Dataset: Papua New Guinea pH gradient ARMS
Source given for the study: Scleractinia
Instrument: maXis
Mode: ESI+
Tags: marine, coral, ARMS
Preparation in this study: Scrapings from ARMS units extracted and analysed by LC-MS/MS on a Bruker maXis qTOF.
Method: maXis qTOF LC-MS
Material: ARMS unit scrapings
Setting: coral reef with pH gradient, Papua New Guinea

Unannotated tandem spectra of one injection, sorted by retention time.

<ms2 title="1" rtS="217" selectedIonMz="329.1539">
<mz>91.055 100.078 114.067 116.059 124.038 135.033 156.061 158.091 181.047 218.953 225.118 243.118 259.079 329.156</mz>
<RelativeIntensity>8 9 9 9 9 9 9 9 9 9 11 38 9 100</RelativeIntensity>
</ms2>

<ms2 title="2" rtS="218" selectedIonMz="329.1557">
<mz>107.050 109.079 127.889 192.058 196.996 216.059 228.030 243.119 250.106 268.032 269.154 286.178 311.080 329.157</mz>
<RelativeIntensity>4 5 4 4 5 5 4 17 5 4 5 4 4 100</RelativeIntensity>
</ms2>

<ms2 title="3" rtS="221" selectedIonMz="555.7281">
<mz>110.072 136.076 159.095 182.076 185.066 212.171 239.084 318.392 319.673 333.138 366.154 412.378 452.258 479.241</mz>
<RelativeIntensity>24 26 32 56 32 37 100 22 32 27 42 22 26 26</RelativeIntensity>
</ms2>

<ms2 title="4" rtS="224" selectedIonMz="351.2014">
<mz>113.060 125.065 145.036 188.071 210.124 223.098 233.113 237.065 237.114 260.045 264.085 280.094 346.156 349.189</mz>
<RelativeIntensity>100 19 16 22 17 20 17 17 16 22 21 17 16 34</RelativeIntensity>
</ms2>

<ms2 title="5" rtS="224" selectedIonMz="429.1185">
<mz>173.090 184.940 185.076 188.117 239.079 245.117 246.103 254.113 265.182 290.128 316.091 320.184 329.174 427.121</mz>
<RelativeIntensity>24 22 26 100 22 25 22 22 22 28 24 22 22 72</RelativeIntensity>
</ms2>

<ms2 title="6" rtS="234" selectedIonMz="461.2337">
<mz>103.056 114.091 115.088 119.050 121.082 137.079 165.127 310.143 324.870 343.182 344.888 375.205 403.223 461.238</mz>
<RelativeIntensity>11 11 11 12 11 12 11 11 12 13 12 12 10 100</RelativeIntensity>
</ms2>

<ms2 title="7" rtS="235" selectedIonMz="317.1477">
<mz>134.063 148.072 176.959 184.073 188.044 194.079 196.061 220.982 222.983 246.909 299.903 301.903 307.109 315.186</mz>
<RelativeIntensity>22 72 24 20 20 41 19 100 71 20 51 61 21 22</RelativeIntensity>
</ms2>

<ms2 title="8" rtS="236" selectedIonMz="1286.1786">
<mz>216.138 223.101 441.152 1128.180 1161.192 1208.346 1256.212 1260.737 1262.915 1263.700 1267.488 1275.343 1281.234 1286.179</mz>
<RelativeIntensity>12 18 15 15 17 13 20 13 17 13 21 16 15 100</RelativeIntensity>
</ms2>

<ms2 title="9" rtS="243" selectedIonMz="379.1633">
<mz>149.060 173.064 174.055 176.071 188.066 202.084 229.099 230.103 231.112 232.115 278.952 298.148 377.152 379.165</mz>
<RelativeIntensity>11 7 11 39 14 8 7 47 100 28 10 7 11 25</RelativeIntensity>
</ms2>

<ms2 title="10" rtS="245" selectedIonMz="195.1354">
<mz>94.055 119.060 131.058 132.068 132.150 133.072 145.075 146.081 159.092 160.094 170.042 173.108 187.126 195.136</mz>
<RelativeIntensity>5 6 10 100 6 8 34 9 13 5 4 5 5 19</RelativeIntensity>
</ms2>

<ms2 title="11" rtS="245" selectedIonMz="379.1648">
<mz>107.085 138.098 153.060 163.082 172.018 176.070 192.091 204.109 230.098 231.110 232.107 321.171 374.052 379.163</mz>
<RelativeIntensity>17 18 17 16 21 16 17 17 19 100 18 21 19 29</RelativeIntensity>
</ms2>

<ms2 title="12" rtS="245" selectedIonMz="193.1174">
<mz>104.053 106.053 124.098 128.960 131.058 132.067 133.072 134.938 145.052 145.076 146.075 159.029 159.090 160.094</mz>
<RelativeIntensity>16 12 7 6 19 100 8 6 9 72 9 6 10 9</RelativeIntensity>
</ms2>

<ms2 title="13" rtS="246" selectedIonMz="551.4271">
<mz>94.113 114.088 123.045 166.085 184.067 208.080 253.149 271.198 288.083 322.084 509.417 510.419 510.515 551.428</mz>
<RelativeIntensity>8 9 9 9 9 8 9 8 8 8 24 11 8 100</RelativeIntensity>
</ms2>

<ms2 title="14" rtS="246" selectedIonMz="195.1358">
<mz>113.956 128.022 132.068 133.071 145.076 146.079 146.104 147.090 149.090 159.095 160.094 174.917 175.067 187.122</mz>
<RelativeIntensity>8 7 100 14 45 10 9 7 7 18 8 7 8 8</RelativeIntensity>
</ms2>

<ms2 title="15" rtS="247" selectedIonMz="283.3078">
<mz>97.100 121.090 167.022 185.981 211.163 226.249 227.252 234.927 238.252 239.253 252.268 266.282 267.286 283.307</mz>
<RelativeIntensity>5 5 6 6 6 30 8 5 100 35 4 50 21 32</RelativeIntensity>
</ms2>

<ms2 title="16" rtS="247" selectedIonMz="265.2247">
<mz>98.096 100.077 105.086 107.085 112.112 127.098 133.098 168.172 171.151 175.104 183.149 190.160 197.162 246.196</mz>
<RelativeIntensity>20 16 13 15 14 100 21 11 13 10 20 11 15 17</RelativeIntensity>
</ms2>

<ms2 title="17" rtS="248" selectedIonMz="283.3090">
<mz>98.097 125.027 164.009 183.032 196.072 198.908 226.252 227.256 238.253 239.256 252.262 266.284 267.282 283.306</mz>
<RelativeIntensity>8 9 8 10 9 9 50 17 100 31 9 73 26 43</RelativeIntensity>
</ms2>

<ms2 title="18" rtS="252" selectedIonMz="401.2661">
<mz>119.086 137.080 155.103 169.099 197.059 205.103 209.081 226.057 269.053 271.104 290.083 304.133 307.028 401.267</mz>
<RelativeIntensity>16 16 15 17 17 16 19 16 17 17 16 19 18 100</RelativeIntensity>
</ms2>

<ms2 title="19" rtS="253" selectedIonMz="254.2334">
<mz>92.078 100.979 101.079 106.097 112.095 127.098 128.134 142.159 156.148 167.084 167.115 173.048 183.147 197.166</mz>
<RelativeIntensity>14 15 13 16 19 100 14 20 13 23 14 13 36 14</RelativeIntensity>
</ms2>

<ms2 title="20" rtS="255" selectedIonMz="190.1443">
<mz>99.974 108.069 118.061 121.075 123.085 128.056 130.959 132.067 133.073 145.074 146.081 177.139 188.131 190.144</mz>
<RelativeIntensity>9 38 14 35 9 9 9 100 9 45 19 9 10 34</RelativeIntensity>
</ms2>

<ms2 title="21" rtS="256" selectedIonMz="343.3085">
<mz>93.070 98.097 101.082 112.076 119.086 121.104 130.047 133.102 156.093 157.100 173.061 204.172 315.272 343.311</mz>
<RelativeIntensity>19 19 20 21 23 18 18 20 18 20 21 20 20 100</RelativeIntensity>
</ms2>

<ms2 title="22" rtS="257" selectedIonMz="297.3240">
<mz>101.055 145.100 164.904 183.123 191.920 238.215 238.249 240.246 252.268 253.266 262.970 269.295 270.296 297.327</mz>
<RelativeIntensity>15 15 14 22 15 13 71 16 25 14 14 53 13 100</RelativeIntensity>
</ms2>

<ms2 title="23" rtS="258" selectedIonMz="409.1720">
<mz>140.035 176.068 179.070 202.082 206.078 229.095 230.102 231.113 232.112 260.116 261.122 262.128 407.159 409.176</mz>
<RelativeIntensity>13 41 17 14 22 26 41 100 28 13 91 15 37 58</RelativeIntensity>
</ms2>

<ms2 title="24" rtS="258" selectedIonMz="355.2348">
<mz>111.093 121.065 122.067 129.048 147.081 160.942 164.110 178.121 190.113 217.046 221.052 233.160 234.173 355.234</mz>
<RelativeIntensity>14 100 26 10 27 10 14 15 10 10 10 13 12 21</RelativeIntensity>
</ms2>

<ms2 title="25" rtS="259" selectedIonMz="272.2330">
<mz>98.097 100.074 107.088 114.092 120.081 127.099 142.159 146.111 156.174 183.150 194.154 196.208 197.164 232.172</mz>
<RelativeIntensity>40 22 12 17 15 100 18 12 43 19 15 20 26 27</RelativeIntensity>
</ms2>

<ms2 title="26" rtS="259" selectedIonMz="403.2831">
<mz>140.084 189.134 206.118 234.077 234.997 236.164 241.120 244.161 255.135 275.156 327.126 349.199 401.266 403.284</mz>
<RelativeIntensity>12 10 10 10 14 12 13 14 12 12 11 16 17 100</RelativeIntensity>
</ms2>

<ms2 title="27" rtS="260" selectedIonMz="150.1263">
<mz>91.053 94.074 106.059 106.082 107.070 119.072 120.078 121.086 123.092 134.095 135.104 136.106 148.103 150.125</mz>
<RelativeIntensity>5 5 5 6 6 7 21 12 7 62 100 12 6 10</RelativeIntensity>
</ms2>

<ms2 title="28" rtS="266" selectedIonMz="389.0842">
<mz>95.056 117.073 121.065 135.084 137.116 143.072 150.091 162.091 208.173 217.082 221.993 222.993 223.990 374.081</mz>
<RelativeIntensity>13 14 62 14 13 60 16 29 14 19 91 24 100 15</RelativeIntensity>
</ms2>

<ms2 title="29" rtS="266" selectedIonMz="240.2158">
<mz>95.084 105.068 107.090 109.105 112.113 119.080 122.030 129.139 134.101 152.106 156.138 157.141 194.146 236.200</mz>
<RelativeIntensity>44 23 16 16 100 31 17 42 17 25 69 20 16 35</RelativeIntensity>
</ms2>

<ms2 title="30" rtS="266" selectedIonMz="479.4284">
<mz>135.112 156.138 170.064 227.210 228.214 236.199 237.206 238.220 307.274 308.273 329.099 344.977 477.148 479.427</mz>
<RelativeIntensity>7 89 7 100 23 63 15 8 65 20 8 7 7 13</RelativeIntensity>
</ms2>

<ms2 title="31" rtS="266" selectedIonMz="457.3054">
<mz>127.098 137.064 212.200 213.205 214.929 227.207 273.202 276.138 283.272 298.151 312.096 369.690 376.664 457.309</mz>
<RelativeIntensity>19 26 29 26 19 29 18 20 21 19 23 19 21 100</RelativeIntensity>
</ms2>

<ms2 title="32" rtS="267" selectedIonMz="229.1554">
<mz>101.966 105.068 119.957 147.068 153.085 167.102 170.100 179.117 182.077 187.126 197.107 208.144 212.143 229.157</mz>
<RelativeIntensity>6 4 3 4 4 8 3 4 4 4 5 4 5 100</RelativeIntensity>
</ms2>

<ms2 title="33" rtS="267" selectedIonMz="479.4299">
<mz>107.964 112.112 123.041 128.108 129.074 156.139 218.114 227.211 228.212 236.203 284.085 286.152 307.277 361.020</mz>
<RelativeIntensity>38 26 22 22 20 60 20 100 41 47 24 21 57 20</RelativeIntensity>
</ms2>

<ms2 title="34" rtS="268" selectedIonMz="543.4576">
<mz>93.068 176.051 185.103 272.121 289.125 312.929 334.664 366.163 404.489 424.489 450.123 465.006 501.452 543.460</mz>
<RelativeIntensity>17 15 14 17 16 14 17 19 19 13 14 15 57 100</RelativeIntensity>
</ms2>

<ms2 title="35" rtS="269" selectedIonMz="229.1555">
<mz>95.085 97.996 116.931 128.031 136.111 143.079 149.129 176.112 182.932 188.921 209.106 210.111 226.126 229.156</mz>
<RelativeIntensity>14 14 14 20 13 13 13 17 14 13 22 19 13 100</RelativeIntensity>
</ms2>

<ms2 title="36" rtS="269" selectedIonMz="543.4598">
<mz>168.056 253.143 282.183 288.929 289.152 316.130 339.982 358.687 444.500 456.913 501.451 502.461 525.405 543.461</mz>
<RelativeIntensity>15 15 15 16 17 15 18 16 16 15 36 22 20 100</RelativeIntensity>
</ms2>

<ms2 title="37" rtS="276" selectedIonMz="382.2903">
<mz>130.138 133.102 141.061 161.073 163.077 172.094 192.139 202.155 210.115 249.116 310.922 321.082 322.085 382.293</mz>
<RelativeIntensity>14 14 15 14 15 15 16 19 15 14 19 28 25 100</RelativeIntensity>
</ms2>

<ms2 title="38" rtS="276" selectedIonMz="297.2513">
<mz>112.105 125.107 131.091 135.114 137.020 137.097 139.122 167.115 182.182 211.215 212.217 277.223 285.997 297.253</mz>
<RelativeIntensity>22 10 19 11 12 14 11 11 13 39 28 12 13 100</RelativeIntensity>
</ms2>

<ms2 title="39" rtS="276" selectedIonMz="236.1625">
<mz>119.052 126.106 127.087 132.113 133.098 136.115 149.119 190.149 192.174 193.177 194.180 203.145 234.193 236.165</mz>
<RelativeIntensity>33 23 22 26 36 20 41 23 100 30 28 23 79 61</RelativeIntensity>
</ms2>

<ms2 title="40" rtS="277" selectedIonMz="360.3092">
<mz>110.096 121.102 147.112 194.118 198.185 210.184 276.266 278.285 279.301 288.269 294.277 306.279 307.283 324.293</mz>
<RelativeIntensity>10 13 11 11 11 9 12 23 10 14 18 100 21 28</RelativeIntensity>
</ms2>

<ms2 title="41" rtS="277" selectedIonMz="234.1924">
<mz>105.070 112.117 119.010 131.083 133.103 142.977 150.125 151.131 158.934 177.127 180.039 192.174 193.178 204.183</mz>
<RelativeIntensity>22 21 22 22 33 20 50 18 20 19 30 100 29 26</RelativeIntensity>
</ms2>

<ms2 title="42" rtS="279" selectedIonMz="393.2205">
<mz>93.070 118.120 131.002 158.104 185.046 188.186 191.041 241.108 270.086 291.121 304.057 329.131 335.210 364.845</mz>
<RelativeIntensity>82 79 81 78 82 82 94 96 88 100 97 78 78 82</RelativeIntensity>
</ms2>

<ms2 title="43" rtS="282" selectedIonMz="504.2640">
<mz>147.109 155.108 170.154 212.093 234.178 318.068 357.655 412.293 421.292 440.075 460.194 487.299 488.315 504.265</mz>
<RelativeIntensity>10 10 10 10 12 10 11 10 10 10 11 9 11 100</RelativeIntensity>
</ms2>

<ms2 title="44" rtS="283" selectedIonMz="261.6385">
<mz>123.081 127.035 134.003 136.080 136.115 139.012 140.999 145.103 152.008 170.032 215.057 218.935 222.127 245.060</mz>
<RelativeIntensity>75 59 71 100 56 71 80 70 61 89 64 60 75 66</RelativeIntensity>
</ms2>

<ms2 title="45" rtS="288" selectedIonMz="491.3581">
<mz>131.082 155.061 161.096 176.093 179.109 192.030 221.028 309.079 351.255 415.134 426.352 434.171 489.307 491.360</mz>
<RelativeIntensity>8 9 10 10 9 12 8 9 11 9 9 12 17 100</RelativeIntensity>
</ms2>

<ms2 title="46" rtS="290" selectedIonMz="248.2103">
<mz>94.065 106.066 133.097 136.089 145.083 150.099 160.110 161.106 172.067 190.133 191.140 193.151 206.189 248.212</mz>
<RelativeIntensity>10 11 17 10 10 16 10 9 10 42 32 11 23 100</RelativeIntensity>
</ms2>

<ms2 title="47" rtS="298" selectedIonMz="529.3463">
<mz>115.111 119.084 248.126 279.164 344.129 350.799 381.086 386.956 394.205 425.673 426.799 473.337 513.347 529.349</mz>
<RelativeIntensity>8 7 8 9 8 8 9 12 7 9 7 9 8 100</RelativeIntensity>
</ms2>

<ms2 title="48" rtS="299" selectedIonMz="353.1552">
<mz>91.057 105.070 115.066 123.045 139.108 174.026 197.130 207.059 267.117 275.093 276.888 332.264 351.167 353.154</mz>
<RelativeIntensity>9 9 11 10 11 11 9 9 15 9 9 9 9 100</RelativeIntensity>
</ms2>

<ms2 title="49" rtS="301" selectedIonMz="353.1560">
<mz>105.074 135.081 145.065 151.016 151.104 163.087 177.003 186.100 191.088 202.144 231.145 245.120 256.033 353.156</mz>
<RelativeIntensity>17 17 16 17 18 15 16 17 15 16 17 17 18 100</RelativeIntensity>
</ms2>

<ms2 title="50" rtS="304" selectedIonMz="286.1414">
<mz>114.057 142.076 143.091 157.100 158.102 168.091 169.100 170.098 173.216 181.100 183.114 184.118 200.137 258.152</mz>
<RelativeIntensity>43 34 40 91 27 54 46 23 24 32 100 54 30 26</RelativeIntensity>
</ms2>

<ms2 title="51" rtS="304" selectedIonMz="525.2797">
<mz>113.062 120.011 133.058 165.050 247.028 260.957 268.085 333.111 347.089 389.223 420.129 428.060 465.259 525.283</mz>
<RelativeIntensity>7 7 7 7 7 7 8 7 7 8 7 7 9 100</RelativeIntensity>
</ms2>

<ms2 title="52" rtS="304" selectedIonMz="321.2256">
<mz>98.976 117.069 135.109 138.133 159.077 164.121 169.102 171.136 172.133 195.121 217.067 261.218 291.237 319.248</mz>
<RelativeIntensity>18 16 19 17 23 19 19 100 18 19 17 16 17 16</RelativeIntensity>
</ms2>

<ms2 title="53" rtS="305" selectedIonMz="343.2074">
<mz>91.055 99.043 107.964 143.089 162.128 167.089 193.099 213.044 240.229 241.229 250.087 294.240 312.126 343.209</mz>
<RelativeIntensity>17 16 17 15 17 16 17 19 20 20 17 18 16 100</RelativeIntensity>
</ms2>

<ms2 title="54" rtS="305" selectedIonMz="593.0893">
<mz>247.031 266.207 267.257 308.046 308.159 341.088 349.060 365.168 367.075 368.076 431.038 493.155 591.083 593.093</mz>
<RelativeIntensity>25 7 7 10 7 17 10 7 100 19 7 8 10 9</RelativeIntensity>
</ms2>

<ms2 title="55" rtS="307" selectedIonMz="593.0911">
<mz>205.022 247.031 341.095 367.075 368.077 591.094 593.099</mz>
<RelativeIntensity>6 6 10 100 19 4 5</RelativeIntensity>
</ms2>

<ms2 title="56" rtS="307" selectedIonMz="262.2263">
<mz>94.069 119.084 121.099 150.100 150.130 161.963 178.135 178.156 190.132 191.138 192.168 220.206 221.211 262.225</mz>
<RelativeIntensity>9 11 9 17 21 12 13 22 67 23 10 16 18 100</RelativeIntensity>
</ms2>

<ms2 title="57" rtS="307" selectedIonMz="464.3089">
<mz>97.078 104.105 111.040 114.101 121.104 132.115 149.095 193.071 277.041 280.200 281.201 330.247 399.224 464.310</mz>
<RelativeIntensity>11 9 9 23 9 10 18 9 13 100 20 10 10 19</RelativeIntensity>
</ms2>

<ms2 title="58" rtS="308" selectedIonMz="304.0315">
<mz>112.042 129.076 135.026 154.012 171.079 194.021 197.043 201.035 214.001 238.993 255.024 257.007 263.930 287.251</mz>
<RelativeIntensity>52 52 55 56 71 60 55 53 83 80 100 91 53 54</RelativeIntensity>
</ms2>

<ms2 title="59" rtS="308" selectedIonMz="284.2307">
<mz>97.080 98.069 107.087 109.098 114.102 115.098 129.073 132.113 133.104 143.029 148.112 150.127 152.143 202.064</mz>
<RelativeIntensity>17 17 16 18 63 17 22 100 18 22 18 18 17 16</RelativeIntensity>
</ms2>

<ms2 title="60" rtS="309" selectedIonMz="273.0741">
<mz>117.996 136.006 145.064 148.986 149.130 166.013 170.963 171.085 172.088 184.029 195.093 205.145 206.144 211.112</mz>
<RelativeIntensity>79 82 74 70 84 70 71 84 77 71 75 92 100 84</RelativeIntensity>
</ms2>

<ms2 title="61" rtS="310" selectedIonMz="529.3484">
<mz>130.054 145.105 183.053 183.153 277.177 289.179 317.111 411.319 418.218 443.375 445.313 447.176 527.343 529.352</mz>
<RelativeIntensity>6 7 7 7 11 6 6 8 8 6 8 6 6 100</RelativeIntensity>
</ms2>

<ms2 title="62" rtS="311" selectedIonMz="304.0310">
<mz>121.101 128.060 134.070 141.030 206.059 213.039 232.075 233.119 236.902 243.143 285.159 285.223 292.100 302.231</mz>
<RelativeIntensity>65 74 65 65 100 82 67 72 67 87 73 66 78 74</RelativeIntensity>
</ms2>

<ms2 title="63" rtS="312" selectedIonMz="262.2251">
<mz>95.087 98.093 107.087 123.115 133.099 148.018 149.118 162.108 163.146 178.158 203.178 220.204 221.207 262.227</mz>
<RelativeIntensity>11 11 18 13 24 11 15 11 12 33 15 100 30 34</RelativeIntensity>
</ms2>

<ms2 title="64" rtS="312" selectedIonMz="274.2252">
<mz>110.089 131.988 134.096 142.982 148.086 148.110 149.090 150.126 188.142 191.141 203.140 232.204 233.211 274.226</mz>
<RelativeIntensity>21 22 45 25 26 61 28 51 22 54 27 100 34 37</RelativeIntensity>
</ms2>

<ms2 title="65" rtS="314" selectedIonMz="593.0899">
<mz>105.129 180.029 223.029 235.059 237.006 247.032 294.889 345.157 367.075 368.076 369.081 457.861 481.116 591.099</mz>
<RelativeIntensity>15 14 17 14 14 19 15 14 100 21 22 15 14 15</RelativeIntensity>
</ms2>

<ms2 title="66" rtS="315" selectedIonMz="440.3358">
<mz>107.968 109.105 123.079 127.031 135.115 138.136 143.029 149.135 150.077 151.079 152.952 215.101 337.086 440.342</mz>
<RelativeIntensity>8 13 8 13 12 9 8 12 100 22 8 9 8 20</RelativeIntensity>
</ms2>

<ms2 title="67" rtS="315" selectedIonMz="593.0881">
<mz>163.075 184.067 215.101 247.032 248.020 336.888 341.099 344.688 367.075 368.061 368.093 450.106 575.077 584.075</mz>
<RelativeIntensity>14 16 14 17 14 15 22 15 100 46 14 14 14 17</RelativeIntensity>
</ms2>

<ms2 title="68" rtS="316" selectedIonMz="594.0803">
<mz>158.965 193.030 206.006 248.018 266.152 272.242 326.227 350.048 367.073 368.059 369.065 370.067 386.076 402.021</mz>
<RelativeIntensity>9 5 5 9 6 6 5 10 37 100 19 8 11 6</RelativeIntensity>
</ms2>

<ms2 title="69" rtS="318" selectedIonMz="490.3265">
<mz>144.097 149.094 199.128 200.134 217.157 231.149 298.925 306.221 370.183 387.180 472.312 473.306 481.290 490.327</mz>
<RelativeIntensity>21 43 30 20 20 24 21 39 21 22 30 42 25 100</RelativeIntensity>
</ms2>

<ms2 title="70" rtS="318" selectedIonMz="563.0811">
<mz>184.070 205.021 282.905 315.200 318.271 337.062 338.065 339.164 385.802 430.872 457.210 468.203 501.717 522.310</mz>
<RelativeIntensity>20 16 19 16 16 100 56 18 18 17 17 18 19 18</RelativeIntensity>
</ms2>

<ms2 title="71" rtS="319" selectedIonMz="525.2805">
<mz>239.122 249.210 298.021 299.018 301.947 319.113 327.130 368.168 392.082 412.301 465.264 466.277 523.251 525.282</mz>
<RelativeIntensity>6 7 6 7 7 7 6 7 6 6 26 13 6 100</RelativeIntensity>
</ms2>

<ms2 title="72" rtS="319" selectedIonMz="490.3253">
<mz>95.112 114.112 140.145 146.959 149.092 214.031 218.123 244.955 306.210 359.196 376.254 473.319 473.335 490.330</mz>
<RelativeIntensity>19 18 18 20 20 17 22 21 20 19 18 17 24 100</RelativeIntensity>
</ms2>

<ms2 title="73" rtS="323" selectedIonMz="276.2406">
<mz>105.070 133.099 136.085 150.101 150.127 177.128 178.159 190.132 191.139 204.147 234.222 259.218 260.219 276.243</mz>
<RelativeIntensity>5 6 4 6 4 3 3 24 9 5 17 6 3 100</RelativeIntensity>
</ms2>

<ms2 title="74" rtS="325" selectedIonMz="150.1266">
<mz>91.053 103.052 106.064 107.075 119.078 120.079 121.085 133.089 134.096 135.103 136.107 137.152 150.126</mz>
<RelativeIntensity>4 4 3 4 7 19 6 4 64 100 26 3 21</RelativeIntensity>
</ms2>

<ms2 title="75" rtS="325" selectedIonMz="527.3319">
<mz>107.087 137.057 227.201 231.914 244.062 245.030 249.021 293.178 303.242 352.289 509.327 509.338 525.319 527.336</mz>
<RelativeIntensity>6 10 4 4 5 5 4 4 4 4 7 9 18 100</RelativeIntensity>
</ms2>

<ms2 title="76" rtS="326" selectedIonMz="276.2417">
<mz>96.998 109.102 114.129 136.087 169.101 176.119 190.134 191.137 191.160 204.148 234.221 241.028 259.216 276.242</mz>
<RelativeIntensity>26 15 14 15 30 14 61 27 15 16 77 14 15 100</RelativeIntensity>
</ms2>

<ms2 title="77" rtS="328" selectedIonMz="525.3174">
<mz>227.174 235.120 243.056 246.153 255.131 277.220 304.203 311.199 323.097 383.368 390.170 413.280 509.323 525.321</mz>
<RelativeIntensity>40 37 40 45 38 40 39 41 37 40 38 40 53 100</RelativeIntensity>
</ms2>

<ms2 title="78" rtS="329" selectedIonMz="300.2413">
<mz>109.102 117.068 134.072 134.096 148.112 149.092 150.126 163.111 188.144 190.134 191.139 258.221 259.223 300.241</mz>
<RelativeIntensity>8 10 8 17 37 37 20 13 11 8 28 100 14 23</RelativeIntensity>
</ms2>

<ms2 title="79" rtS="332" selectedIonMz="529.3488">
<mz>139.042 194.125 195.137 283.133 371.030 386.652 423.018 458.676 462.062 485.371 511.346 513.353 527.337 529.349</mz>
<RelativeIntensity>3 8 3 3 3 3 3 3 3 3 3 3 16 100</RelativeIntensity>
</ms2>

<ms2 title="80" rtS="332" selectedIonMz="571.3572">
<mz>160.120 195.037 229.162 246.109 249.050 279.052 313.122 314.117 336.220 398.144 454.300 511.344 512.344 571.366</mz>
<RelativeIntensity>12 13 11 10 11 10 12 11 10 11 12 41 17 100</RelativeIntensity>
</ms2>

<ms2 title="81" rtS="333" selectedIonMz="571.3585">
<mz>98.030 143.081 198.104 249.046 261.044 262.938 279.142 280.300 288.117 339.065 350.696 511.343 512.345 571.364</mz>
<RelativeIntensity>12 13 13 13 11 11 13 11 16 12 11 37 12 100</RelativeIntensity>
</ms2>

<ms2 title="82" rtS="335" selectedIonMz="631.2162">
<mz>133.065 149.136 171.113 294.182 361.916 389.203 406.116 473.095 530.167 531.368 562.158 628.877 629.296 631.218</mz>
<RelativeIntensity>13 12 12 12 13 13 14 12 12 14 13 13 13 100</RelativeIntensity>
</ms2>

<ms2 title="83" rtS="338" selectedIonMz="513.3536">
<mz>135.116 207.097 271.193 276.210 335.140 345.240 346.245 349.962 355.164 373.240 429.298 495.350 496.343 513.356</mz>
<RelativeIntensity>8 16 11 11 9 10 8 10 12 9 13 13 11 100</RelativeIntensity>
</ms2>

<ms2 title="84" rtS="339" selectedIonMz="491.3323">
<mz>143.093 166.026 198.005 203.178 224.939 261.092 352.143 356.868 377.200 391.161 430.116 461.324 462.321 491.337</mz>
<RelativeIntensity>7 6 7 7 7 7 7 6 7 6 8 26 11 100</RelativeIntensity>
</ms2>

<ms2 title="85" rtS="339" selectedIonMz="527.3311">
<mz>137.059 161.058 217.081 295.214 324.192 331.257 359.218 365.918 394.205 411.166 507.308 524.295 525.320 527.336</mz>
<RelativeIntensity>7 5 5 5 4 5 8 5 5 5 6 5 43 100</RelativeIntensity>
</ms2>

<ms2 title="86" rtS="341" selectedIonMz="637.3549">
<mz>135.112 149.961 213.077 362.091 365.106 366.112 366.871 367.114 396.164 403.902 438.195 480.501 503.324 637.353</mz>
<RelativeIntensity>7 7 7 8 100 32 11 13 7 7 11 7 9 85</RelativeIntensity>
</ms2>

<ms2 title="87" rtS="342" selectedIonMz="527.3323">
<mz>177.109 206.125 279.127 356.208 361.145 367.020 465.435 484.348 488.403 507.319 510.325 512.277 525.321 527.334</mz>
<RelativeIntensity>3 3 3 3 4 3 3 3 3 7 3 3 41 100</RelativeIntensity>
</ms2>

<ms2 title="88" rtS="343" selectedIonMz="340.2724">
<mz>119.036 121.104 125.093 129.069 138.101 139.109 151.111 152.114 153.125 185.135 206.165 246.198 338.263 340.273</mz>
<RelativeIntensity>11 20 21 10 32 41 10 10 26 11 10 20 10 100</RelativeIntensity>
</ms2>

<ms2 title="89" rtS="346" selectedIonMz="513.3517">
<mz>95.089 109.102 137.099 145.064 217.104 331.195 349.270 369.035 375.204 429.290 447.854 495.128 511.333 513.357</mz>
<RelativeIntensity>11 12 12 12 11 16 14 12 13 14 12 13 15 100</RelativeIntensity>
</ms2>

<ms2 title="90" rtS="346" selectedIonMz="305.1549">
<mz>107.966 110.075 120.079 124.989 138.089 185.054 211.951 215.109 229.056 234.174 237.080 263.077 272.922 305.152</mz>
<RelativeIntensity>40 44 52 37 45 51 38 38 73 40 41 41 44 100</RelativeIntensity>
</ms2>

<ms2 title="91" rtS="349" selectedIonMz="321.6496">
<mz>98.976 123.080 123.114 137.057 137.131 147.082 147.113 150.059 153.067 181.082 198.128 232.105 250.121 277.090</mz>
<RelativeIntensity>21 15 15 100 17 18 15 15 15 17 16 17 28 22</RelativeIntensity>
</ms2>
